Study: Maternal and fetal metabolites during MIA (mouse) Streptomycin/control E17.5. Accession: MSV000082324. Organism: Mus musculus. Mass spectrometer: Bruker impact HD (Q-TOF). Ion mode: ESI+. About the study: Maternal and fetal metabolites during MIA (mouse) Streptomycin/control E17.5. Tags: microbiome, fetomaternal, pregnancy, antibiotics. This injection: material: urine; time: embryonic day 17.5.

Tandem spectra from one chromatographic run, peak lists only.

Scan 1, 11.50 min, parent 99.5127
#Product m/z,INTENSITY
87.9900,21.3
88.0054,81.1
89.0024,8.7
89.1089,38.6
97.0092,100.0
98.0063,33.9

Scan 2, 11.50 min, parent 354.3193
#Product m/z,INTENSITY
78.0083,10.5
83.0877,10.0
90.9726,9.6
91.0585,8.7
99.0644,11.0
104.0530,8.7
113.0752,10.5
118.0250,10.5
118.0704,10.5
131.0882,20.5
133.9737,9.1
147.0848,12.8
149.0970,20.5
155.1217,9.1
161.1016,9.6
181.9894,7.3
183.8874,16.0
209.1515,10.5
295.1478,10.5
309.9508,7.3
313.2522,13.2
313.2847,18.7
314.2539,7.8
314.2956,19.6
331.2510,6.4
331.3022,84.9
331.8952,9.1
332.3094,45.7
333.3002,8.7
339.6782,12.3
349.3105,9.6
349.8394,8.2
349.8900,8.7
350.3124,11.0
350.8099,7.8
354.3188,100.0

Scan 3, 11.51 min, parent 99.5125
#Product m/z,INTENSITY
83.9985,19.0
88.0076,10.3
88.1195,14.1
89.0051,19.0
92.9525,10.9
95.1100,10.3
97.0102,100.0
98.0116,12.0

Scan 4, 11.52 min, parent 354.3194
#Product m/z,INTENSITY
77.0040,8.6
83.0152,9.7
89.0415,5.3
97.0967,5.9
99.0608,15.0
107.0537,5.6
111.0503,6.2
115.9712,8.6
121.0668,14.2
131.0883,11.8
140.0171,5.0
184.0662,5.3
228.8984,8.0
240.2204,6.8
240.8983,3.2
242.1752,8.6
250.1369,8.6
255.8897,10.3
267.1357,7.7
308.8937,6.8
313.2933,19.5
331.3008,67.2
332.3116,18.6
332.8070,6.8
350.3125,6.5
351.8344,6.5
352.2468,9.1
352.3492,5.0
354.3232,100.0

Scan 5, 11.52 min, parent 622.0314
#Product m/z,INTENSITY
140.0686,7.2
164.2122,12.0
189.9699,8.7
203.1362,10.5
261.1543,10.8
274.9197,6.6
284.8146,6.9
290.9238,6.9
300.7840,6.6
305.2383,7.5
308.9610,8.4
354.9638,7.5
371.1856,7.2
415.9890,7.8
423.7637,8.4
426.2668,8.1
435.9492,8.4
447.2885,7.5
452.7263,8.1
454.9299,8.4
458.6796,6.6
458.7186,7.5
491.6839,9.9
501.8890,10.5
502.5251,7.2
510.6912,8.1
539.6591,7.2
619.0948,48.2
619.3196,19.8
619.3743,12.3
619.4247,9.3
620.0390,6.6
620.1021,16.2
620.3945,12.3
620.5114,7.5
622.0285,100.0

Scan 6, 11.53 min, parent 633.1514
#Product m/z,INTENSITY
87.0456,3.3
151.0409,1.8
167.0584,1.7
190.9046,1.8
223.0609,9.0
225.0379,3.5
225.0667,2.9
226.0546,3.1
258.1654,3.3
284.9462,1.8
287.0111,1.7
287.6853,1.7
288.0153,2.1
297.0838,2.5
298.0845,2.0
299.0448,4.2
299.0753,2.8
300.0599,3.1
330.2576,1.9
343.0089,2.9
355.0622,2.3
357.0674,3.2
359.0240,1.6
371.0979,3.8
372.1025,5.1
373.0964,9.1
374.1169,2.4
446.1252,2.6
447.1173,4.8
514.5762,2.0
544.8931,2.8
553.6724,1.8
571.5007,1.9
586.4003,1.7
592.8974,1.7
633.1489,100.0

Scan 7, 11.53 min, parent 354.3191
#Product m/z,INTENSITY
79.0226,13.2
83.0857,9.6
93.0343,20.2
95.0156,8.5
107.0536,15.1
115.9655,9.6
117.0776,14.7
125.0926,10.7
127.0923,16.5
131.0914,37.5
135.0854,12.9
141.1107,8.1
146.1082,8.5
162.9078,8.5
163.1164,12.5
184.2076,8.8
230.1449,8.1
262.8719,8.1
264.2640,12.9
293.2669,9.2
310.3443,7.7
310.8089,8.8
311.8099,7.7
313.2930,19.8
328.2363,8.1
330.8299,17.7
330.8781,7.7
331.3059,100.0
332.3184,11.0
333.3085,9.6
338.3452,8.5
345.6549,9.9
349.3131,19.1
350.2859,11.4
352.3731,8.5
354.3216,95.6

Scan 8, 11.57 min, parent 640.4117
#Product m/z,INTENSITY
81.0324,1.9
87.0433,9.2
97.8776,1.9
133.0400,2.1
203.1260,5.8
229.1462,3.0
258.1559,4.1
287.1866,2.2
301.1159,2.5
316.2052,2.0
345.7773,2.2
355.2479,2.0
357.1994,1.9
385.7374,1.9
386.7542,2.6
388.0104,1.9
391.3110,2.8
432.7405,1.8
471.7321,2.4
590.7477,2.4
617.4093,3.9
617.8738,2.8
618.3624,2.0
637.1378,8.1
637.9311,13.9
638.0081,2.0
638.4306,15.3
640.4104,100.0

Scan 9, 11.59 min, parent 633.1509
#Product m/z,INTENSITY
81.0315,6.5
87.0445,25.7
115.0469,3.7
145.0836,3.8
158.9834,3.8
167.0611,10.6
200.1314,4.4
203.1286,3.5
215.8988,4.0
223.0643,3.5
224.0657,5.9
225.0370,4.0
226.0487,7.8
264.8430,4.0
265.8601,3.8
281.0527,6.2
285.0133,6.0
286.9994,5.4
297.0858,10.3
301.0526,3.7
302.0573,5.6
312.9337,3.8
354.3821,5.0
355.0698,7.5
356.0749,6.3
361.0209,5.3
367.7349,3.8
372.0985,9.3
373.1025,7.9
375.1048,6.5
388.7450,4.1
390.2780,5.4
409.7947,4.0
447.1319,4.3
448.1314,4.7
633.1505,100.0

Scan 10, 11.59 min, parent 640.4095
#Product m/z,INTENSITY
87.0446,15.1
145.0918,1.9
258.1670,2.0
277.1823,1.8
285.8167,1.8
301.7886,2.0
316.2143,2.8
391.3016,2.0
442.8557,2.1
475.2804,2.9
478.8248,1.9
511.8485,2.5
517.3151,1.7
532.7126,2.2
539.0978,2.2
560.8734,2.6
576.6142,1.8
614.6720,2.2
619.9922,1.8
631.1903,1.8
637.8423,1.9
637.9414,17.4
638.0909,1.7
638.4378,16.7
640.4113,100.0

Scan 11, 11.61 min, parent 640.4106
#Product m/z,INTENSITY
87.0438,6.7
99.0836,1.5
117.0905,1.4
146.0101,1.4
153.9981,1.4
194.9941,1.7
198.1270,1.3
200.1241,2.5
203.1278,2.2
256.1343,1.8
341.1892,1.8
392.3020,1.7
395.2459,1.9
426.9880,1.4
429.2745,1.4
532.3322,1.5
534.2975,1.3
573.2819,1.8
579.0001,1.4
588.8909,1.5
617.3994,2.9
618.4283,3.0
631.4041,1.6
637.9360,17.7
638.3768,1.6
638.4330,8.2
640.4114,100.0

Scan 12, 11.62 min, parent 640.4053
#Product m/z,INTENSITY
87.0443,18.8
88.0481,2.7
151.1736,2.6
170.9843,2.8
203.1313,6.3
214.1474,3.7
226.1155,2.1
233.1608,2.5
287.1819,4.7
345.7243,2.4
362.0966,3.1
447.3017,2.0
457.2699,2.3
462.5463,2.6
485.8309,2.0
533.3411,2.0
582.8160,2.4
600.7393,3.7
602.4962,2.0
617.3370,3.3
617.3907,3.5
617.9335,2.7
637.3953,2.4
637.9332,18.2
638.4364,16.6
640.4082,100.0

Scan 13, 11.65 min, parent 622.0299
#Product m/z,INTENSITY
87.0472,7.8
115.0795,8.8
117.0886,6.8
121.0145,6.5
159.1338,8.4
162.9026,6.2
175.1245,13.3
184.8933,5.8
190.9063,14.6
210.8187,6.5
224.1734,9.1
234.1746,7.5
244.9299,10.1
245.9364,26.6
246.9260,7.1
247.1735,15.6
248.7878,5.5
266.2849,5.8
285.9486,6.8
287.9595,6.5
288.9284,11.0
347.9410,7.8
357.1582,7.1
384.8366,7.8
391.9672,18.5
488.6632,5.8
505.8684,12.7
540.9078,5.8
540.9996,6.8
575.3606,5.8
599.5920,7.5
617.4780,6.2
619.3685,21.8
619.4387,9.1
620.3755,13.6
622.0271,100.0

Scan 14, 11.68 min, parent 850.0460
#Product m/z,INTENSITY
118.0823,4.1
171.9995,3.5
184.8469,4.1
186.1249,5.5
220.9689,7.6
247.0301,3.5
248.9144,9.0
303.8225,3.3
314.9681,5.7
324.8101,3.5
349.2472,4.3
377.1265,5.3
384.7467,4.3
395.2698,3.9
489.6855,5.1
543.9600,5.3
544.0922,5.1
559.5095,4.3
649.3805,4.1
675.6553,4.1
675.9869,10.9
677.9954,5.3
685.5291,4.5
728.4992,6.8
746.7438,5.3
749.4376,6.2
749.8170,5.8
752.5542,4.5
798.0719,4.1
807.5541,3.9
808.0023,100.0
808.9892,10.9
810.0062,9.0
847.2462,5.5
847.5888,7.2
850.0462,17.2

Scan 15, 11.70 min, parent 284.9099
#Product m/z,INTENSITY
95.0849,32.9
98.0941,30.3
122.1009,39.5
135.9651,25.0
192.8734,67.1
194.8707,27.6
199.8895,35.5
201.1176,36.8
202.8667,47.4
211.8964,23.7
221.8787,39.5
222.8629,28.9
223.0886,32.9
229.8945,28.9
233.8949,46.0
234.8966,40.8
235.9042,22.4
240.8753,31.6
241.2707,36.8
242.2852,94.7
243.8152,31.6
244.8757,28.9
244.9000,27.6
248.2001,23.7
251.9083,79.0
254.8977,31.6
261.9007,100.0
262.8864,44.7
263.8905,52.6
267.2935,27.6
277.9023,28.9
279.9014,43.4
279.9441,30.3
283.1203,34.2
283.1495,27.6
283.2633,46.0

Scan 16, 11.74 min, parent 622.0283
#Product m/z,INTENSITY
82.9448,13.4
175.1295,7.0
184.8889,11.5
202.9747,8.6
205.0184,7.3
223.0862,7.3
232.9143,8.3
240.9472,8.0
245.9315,9.3
250.9762,7.7
267.9409,8.9
284.8063,8.0
287.9582,10.2
289.9304,9.6
291.7769,9.9
307.9542,7.3
351.9634,6.7
354.9532,7.3
393.9664,26.8
409.7673,8.9
446.7330,8.3
448.6848,8.0
457.9814,7.7
479.8592,7.7
486.3364,11.2
498.3706,7.0
558.0372,10.5
563.3688,7.0
573.3588,13.4
574.3785,8.0
601.5601,7.0
605.4036,8.0
619.3765,25.2
619.4272,10.5
620.3746,16.6
622.0314,100.0

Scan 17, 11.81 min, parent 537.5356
#Product m/z,INTENSITY
145.9869,3.2
162.9084,3.9
186.9759,4.2
252.8542,3.8
280.8558,4.5
281.3026,20.4
282.2798,100.0
283.2843,24.4
284.2896,7.7
285.2847,4.5
299.3091,27.1
300.3075,3.3
302.8031,3.8
321.1398,3.6
337.1051,3.0
343.7758,4.5
363.1544,3.0
381.7745,3.2
412.7570,3.3
470.8062,3.0
474.3262,3.9
495.3073,10.0
496.3030,4.8
529.0013,4.8
537.5315,85.4

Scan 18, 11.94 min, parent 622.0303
#Product m/z,INTENSITY
166.1080,9.0
166.1270,12.2
170.0860,9.0
180.9144,10.4
182.9640,8.0
189.0129,8.3
200.0951,8.0
210.9155,10.1
223.0413,8.3
233.1767,8.7
245.9350,10.8
247.9357,8.3
250.8991,8.7
274.9332,9.7
279.1522,7.3
285.8145,8.3
285.9540,11.5
287.9466,12.8
311.9330,6.9
316.8465,11.8
325.8611,7.3
328.9563,8.0
394.8772,11.1
396.9455,9.4
429.2868,7.3
434.9840,7.3
450.7347,7.3
483.7155,7.3
515.3073,8.0
572.6332,7.6
579.7565,9.0
581.6821,11.1
596.9910,11.1
619.3673,52.1
620.3784,24.3
622.0299,100.0

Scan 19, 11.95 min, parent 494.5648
#Product m/z,INTENSITY
82.0292,4.2
96.0995,3.2
115.9666,2.3
162.9064,2.5
177.1085,3.8
236.8263,2.5
242.2873,2.0
243.2704,2.5
271.3177,1.9
273.9949,1.5
284.8069,5.2
323.0796,2.3
325.8055,2.8
329.8116,4.2
345.8025,4.1
348.8850,1.4
369.8196,2.1
384.7760,2.4
391.9723,2.3
404.7121,2.0
404.7620,4.6
405.7308,2.0
410.9686,1.9
432.1642,2.3
433.7070,3.8
434.3010,2.0
437.1389,1.8
441.7261,2.5
451.7394,1.9
452.4875,4.6
475.4095,2.3
490.0977,1.7
491.2645,1.5
492.5468,12.2
492.7508,1.9
494.5680,100.0

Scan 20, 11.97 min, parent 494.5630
#Product m/z,INTENSITY
83.0214,2.2
119.9590,3.0
153.0074,3.0
158.9585,3.4
184.8923,6.2
184.9940,1.3
196.8911,2.4
212.8950,1.7
270.2859,2.0
279.9052,2.2
283.0614,2.4
319.7570,2.1
326.8408,1.8
332.8677,2.4
333.7409,2.8
333.8163,1.6
340.8068,2.3
344.8304,1.5
372.2534,2.1
408.6664,2.4
411.7398,1.1
428.7671,2.1
440.7199,1.5
445.3751,2.1
451.0010,2.7
451.7995,1.8
452.7596,1.6
492.3650,1.3
492.5385,7.5
494.5654,100.0

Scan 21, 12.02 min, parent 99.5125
#Product m/z,INTENSITY
88.0038,21.1
88.9924,6.8
97.0103,100.0
98.0010,5.4

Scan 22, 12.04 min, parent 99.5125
#Product m/z,INTENSITY
88.0037,21.4
89.0030,21.4
96.8673,10.4
96.9213,9.1
97.0094,100.0
98.0118,18.2

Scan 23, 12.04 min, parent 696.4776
#Product m/z,INTENSITY
87.0440,23.4
88.0455,12.2
107.9704,14.0
117.0895,11.5
139.0728,10.4
145.0883,16.2
175.1365,11.2
181.1235,13.7
184.0776,14.0
190.9073,16.9
229.1448,15.1
270.7215,18.3
287.1943,10.8
319.2156,11.9
475.2851,14.8
514.3694,12.2
531.3178,13.3
540.5455,14.0
593.6089,11.2
614.3932,12.9
621.1340,10.4
654.9271,11.2
675.4543,23.0
689.2231,13.7
693.4861,16.2
694.0001,12.2
696.4782,100.0

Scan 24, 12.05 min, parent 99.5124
#Product m/z,INTENSITY
74.9381,7.7
88.0060,73.6
97.0117,100.0
97.9995,11.5

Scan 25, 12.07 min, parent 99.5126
#Product m/z,INTENSITY
88.5002,22.0
95.5081,7.8
96.0095,7.8
97.0099,100.0
97.5109,6.0
99.5123,78.3

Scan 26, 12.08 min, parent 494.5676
#Product m/z,INTENSITY
80.9445,2.6
143.0090,3.7
162.9971,5.1
262.9112,2.5
268.1497,2.6
279.8503,4.3
297.9404,3.8
302.9262,3.1
316.8364,2.1
324.9131,4.5
346.7751,2.8
383.6971,2.2
384.7206,1.8
405.7015,2.0
408.7003,2.1
423.6938,3.5
432.9476,2.8
450.7179,3.7
463.7413,3.4
467.8266,2.4
469.7751,2.5
473.3633,2.6
490.7614,2.0
492.4537,2.4
492.5359,6.7
494.5671,100.0

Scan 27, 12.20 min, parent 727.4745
#Product m/z,INTENSITY
81.0290,2.0
87.0432,4.0
147.9846,1.0
159.1355,1.1
200.1223,1.1
203.1262,3.5
226.1101,1.2
287.1824,1.9
316.1823,1.0
320.9115,1.1
352.8029,1.3
548.8853,1.0
618.6650,1.1
655.3592,1.1
683.9462,1.1
685.4349,8.5
686.4372,4.5
687.4370,1.8
698.4424,1.9
704.4668,2.4
704.9689,2.7
705.4597,2.1
724.8085,1.4
724.9943,25.1
725.1543,1.6
725.4941,16.2
725.8848,1.4
725.9406,1.7
727.4728,100.0

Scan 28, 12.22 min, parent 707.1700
#Product m/z,INTENSITY
87.0448,20.4
117.0897,4.9
160.1089,3.8
175.1305,8.6
184.0750,11.7
203.1334,3.6
223.0641,3.3
225.0447,4.1
229.1151,3.6
233.1792,4.2
257.1613,3.3
261.1787,3.9
266.7210,4.0
267.0039,3.4
297.0833,3.7
299.0633,5.3
300.0646,3.3
302.0619,3.3
326.2389,3.8
356.0776,7.5
357.0727,3.6
359.0285,4.9
372.1014,3.3
373.0948,8.3
439.2084,3.4
447.1130,5.1
495.2781,4.0
663.4642,3.7
694.2896,3.4
703.8115,4.4
704.2020,4.5
704.4395,3.4
704.4831,6.4
705.4590,16.6
705.5788,4.6
707.1672,100.0

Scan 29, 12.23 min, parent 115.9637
#Product m/z,INTENSITY
92.9487,19.2
115.9631,100.0

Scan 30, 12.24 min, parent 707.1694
#Product m/z,INTENSITY
86.0950,2.1
87.0452,6.5
108.0838,7.8
117.0913,9.4
175.1274,2.7
184.0710,3.9
189.1304,2.2
203.1336,2.3
225.0471,4.0
227.0381,2.7
247.1792,2.5
281.0603,2.8
284.0246,2.6
284.8078,2.4
287.0089,2.7
299.0625,2.1
300.0798,3.1
314.2237,2.2
319.1919,2.1
356.0682,2.7
358.0698,2.5
371.1080,3.7
372.1087,3.5
373.0992,4.9
408.2993,2.4
439.1958,2.8
551.2784,2.2
607.3903,2.2
609.4184,2.2
663.4025,2.3
663.4493,4.0
703.6086,2.4
704.1514,3.4
705.4106,2.2
705.4669,6.8
707.1717,100.0

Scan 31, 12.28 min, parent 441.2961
#Product m/z,INTENSITY
116.9720,10.9
139.9957,11.2
141.0736,11.2
145.0892,6.5
177.0088,8.7
184.0711,6.8
184.8673,8.1
184.8888,16.5
194.0100,9.9
202.1404,8.7
210.0385,5.6
232.0546,7.8
270.0992,6.5
278.0614,5.9
320.8865,5.6
328.0305,5.9
344.8130,6.5
352.6747,6.8
353.1765,9.0
353.6791,15.8
366.2176,7.8
374.8033,11.2
380.7116,12.4
385.7708,8.4
389.7154,7.1
390.2103,13.7
390.7007,13.0
391.2000,7.8
401.7054,11.8
404.1997,8.7
438.4695,15.5
438.5083,16.1
439.2834,9.0
439.3226,8.1
439.4761,7.8
441.2970,100.0

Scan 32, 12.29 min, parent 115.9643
#Product m/z,INTENSITY
74.9371,26.3
92.9466,39.2
104.9365,4.7
105.9461,9.1
110.9578,7.8
115.9644,100.0

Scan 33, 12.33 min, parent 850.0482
#Product m/z,INTENSITY
117.0868,5.4
175.9841,7.0
176.9657,4.9
184.0800,5.8
204.0762,5.4
233.1799,5.2
245.9441,5.2
284.7857,5.2
303.0179,4.9
306.9725,7.2
355.0701,15.1
356.0796,6.0
386.2732,7.0
411.9276,6.0
431.9483,13.0
441.2917,4.9
442.2924,8.7
446.1176,4.9
452.9348,5.6
510.1023,6.4
543.9461,5.8
613.0918,5.6
675.9794,15.9
685.4427,14.0
696.0056,6.0
716.7208,5.0
721.3783,5.4
728.4627,4.9
806.5046,5.4
808.0024,100.0
809.0067,6.4
812.5047,5.2
816.0433,11.7
816.5500,13.2
848.0892,5.8
850.0542,26.0

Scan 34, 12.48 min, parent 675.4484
#Product m/z,INTENSITY
131.0240,2.6
133.0868,2.4
157.1212,6.9
190.8985,2.6
200.9550,2.5
201.0123,2.3
206.1283,2.7
240.8327,2.5
300.1204,2.8
327.0841,2.6
336.7796,3.0
439.2031,8.2
457.0500,2.8
495.2663,6.1
539.7349,2.9
551.3275,9.6
560.2156,2.3
573.3774,2.6
594.9026,2.6
602.5339,2.6
607.3960,3.9
631.3922,2.3
652.9598,7.4
663.4497,4.1
663.4911,4.7
664.4580,3.0
671.4430,2.5
671.9542,2.4
672.1334,3.2
672.4509,5.5
672.9702,17.2
673.4692,30.1
675.4477,100.0

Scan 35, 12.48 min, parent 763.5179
#Product m/z,INTENSITY
101.0705,100.0
125.0015,5.3
136.9817,5.2
168.0596,3.7
170.1016,3.5
174.9963,3.2
175.1314,4.7
184.0727,14.0
189.9558,3.5
203.1210,3.4
204.1544,4.0
217.0905,3.4
218.1546,4.4
316.2002,3.5
369.7955,3.4
441.3016,6.7
442.7224,4.3
471.3342,3.0
547.6262,3.2
603.3909,3.0
604.5881,3.7
675.9673,3.5
699.4844,3.0
705.8116,4.3
727.1548,3.0
727.4666,5.8
749.5344,3.5
760.5390,3.4
763.5269,15.8

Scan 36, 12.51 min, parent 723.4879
#Product m/z,INTENSITY
383.1396,3.0
439.2054,11.1
440.2113,3.8
495.2583,21.3
496.2676,7.7
497.2685,3.0
551.3258,15.8
552.3295,4.2
607.3903,11.1
608.4012,6.0
663.3948,3.9
663.4503,34.3
664.4573,19.4
665.4663,7.2
685.4353,100.0
686.4381,43.0
687.4515,5.7
719.4931,4.4
719.9182,3.1
719.9938,12.3

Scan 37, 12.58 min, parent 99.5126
#Product m/z,INTENSITY
74.9390,9.6
88.0079,16.2
97.0090,100.0
98.0089,70.1

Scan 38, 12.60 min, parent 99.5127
#Product m/z,INTENSITY
77.9335,16.5
79.0018,30.1
88.0046,37.6
92.9532,25.6
94.0630,13.5
97.0110,100.0
98.0078,84.2

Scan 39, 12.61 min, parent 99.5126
#Product m/z,INTENSITY
77.9780,7.8
79.0011,21.2
88.0057,36.0
97.0100,100.0

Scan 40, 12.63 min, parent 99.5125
#Product m/z,INTENSITY
88.0035,47.4
97.0110,100.0
98.0085,29.3
